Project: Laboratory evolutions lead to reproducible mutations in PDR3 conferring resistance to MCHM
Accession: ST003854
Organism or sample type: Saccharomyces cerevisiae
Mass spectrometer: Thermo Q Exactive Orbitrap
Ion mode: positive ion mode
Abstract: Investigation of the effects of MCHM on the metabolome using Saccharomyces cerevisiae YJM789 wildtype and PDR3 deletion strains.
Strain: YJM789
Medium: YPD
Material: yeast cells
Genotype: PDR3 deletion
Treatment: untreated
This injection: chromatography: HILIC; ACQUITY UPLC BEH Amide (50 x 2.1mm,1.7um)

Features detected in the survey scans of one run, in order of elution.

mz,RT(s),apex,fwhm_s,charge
372.260,13,6.3e5,6,-
90.056,13,6.3e5,4,-
120.081,13,6.1e5,4,-
182.985,13,6.0e5,4,-
204.123,13,5.9e5,2,-
152.071,13,5.3e5,3,-
167.118,13,4.3e5,2,-
129.103,13,3.5e5,5,-
244.191,13,2.4e5,5,-
314.217,13,2.4e5,2,-
136.076,13,2.3e5,7,-
426.270,13,2.1e5,6,-
130.065,13,1.9e5,5,-
173.202,13,1.6e5,6,-
388.254,13,2.1e6,5,-
112.018,13,1.9e6,4,-
169.097,13,1.7e6,3,-
132.532,13,1.5e6,4,-
305.157,13,1.4e6,5,1
432.281,13,1.3e6,6,-
349.184,13,7.5e5,5,-
476.307,13,6.8e5,3,-
146.081,13,6.7e5,5,-
212.149,13,5.8e5,6,-
148.061,13,5.6e5,14,-
130.534,13,5.4e5,3,-
393.210,13,5.0e5,6,-
91.006,13,5.0e5,4,-
90.508,13,4.4e5,3,-
112.021,13,4.2e5,4,-
144.102,13,4.0e5,4,-
132.036,13,3.7e5,4,-
101.080,13,3.6e5,3,-
100.012,13,3.6e5,4,-
146.118,13,3.5e5,6,-
132.033,13,3.4e5,3,-
89.507,13,3.4e5,4,-
110.522,13,3.2e5,4,-
217.065,13,3.0e5,2,-
140.069,13,2.9e5,4,-
134.045,13,2.9e5,11,-
109.023,13,2.9e5,5,-
340.187,13,2.5e5,3,-
277.106,13,2.4e5,3,-
128.071,13,2.3e5,8,-
246.099,13,2.2e5,6,-
193.065,13,2.2e5,5,-
365.158,13,2.2e5,5,-
176.092,13,2.0e5,10,-
113.017,13,2.0e5,6,-
321.131,13,1.9e5,4,-
202.108,13,1.9e5,8,-
141.102,13,1.7e5,3,-
133.033,13,1.1e5,8,-
224.012,13,9.8e4,6,-
556.442,15,6.5e4,6,-
165.066,16,2.7e5,4,-
464.286,16,9.7e4,26,-
408.260,16,9.5e4,26,-
378.249,16,8.4e4,22,-
119.061,16,7.8e4,3,-
126.103,16,7.6e4,14,-
402.249,16,7.3e4,12,-
207.160,16,7.1e4,6,-
476.286,16,6.3e4,13,-
199.108,17,1.4e6,5,-
104.071,17,3.2e5,4,-
162.066,17,2.2e5,3,-
302.306,17,1.3e5,24,-
130.044,17,1.3e5,5,-
433.205,17,1.3e5,6,-
345.152,17,1.3e5,6,-
453.210,17,1.2e5,13,-
477.231,17,1.2e5,7,-
546.401,17,1.1e5,30,-
389.179,17,1.1e5,5,-
201.124,17,1.0e5,6,-
196.108,17,1.5e6,3,-
143.082,17,2.8e5,4,-
188.074,17,2.7e5,3,-
183.113,17,2.6e5,4,-
137.071,17,2.4e5,3,-
330.337,17,1.3e5,22,-
459.220,17,1.0e5,6,-
358.368,17,9.6e4,15,-
415.194,17,9.0e4,6,-
526.307,17,8.8e4,6,-
141.066,17,8.6e4,6,-
114.128,17,7.0e4,5,-
157.109,17,6.9e4,3,-
144.976,17,6.8e4,24,-
173.129,18,8.3e5,5,-
579.387,18,2.0e5,9,-
201.033,18,1.8e5,6,-
711.393,18,1.6e5,29,-
272.259,18,1.2e5,30,-
397.220,18,9.8e4,6,-
455.225,18,9.8e4,6,-
581.257,18,9.2e4,8,-
116.082,18,9.1e4,9,-
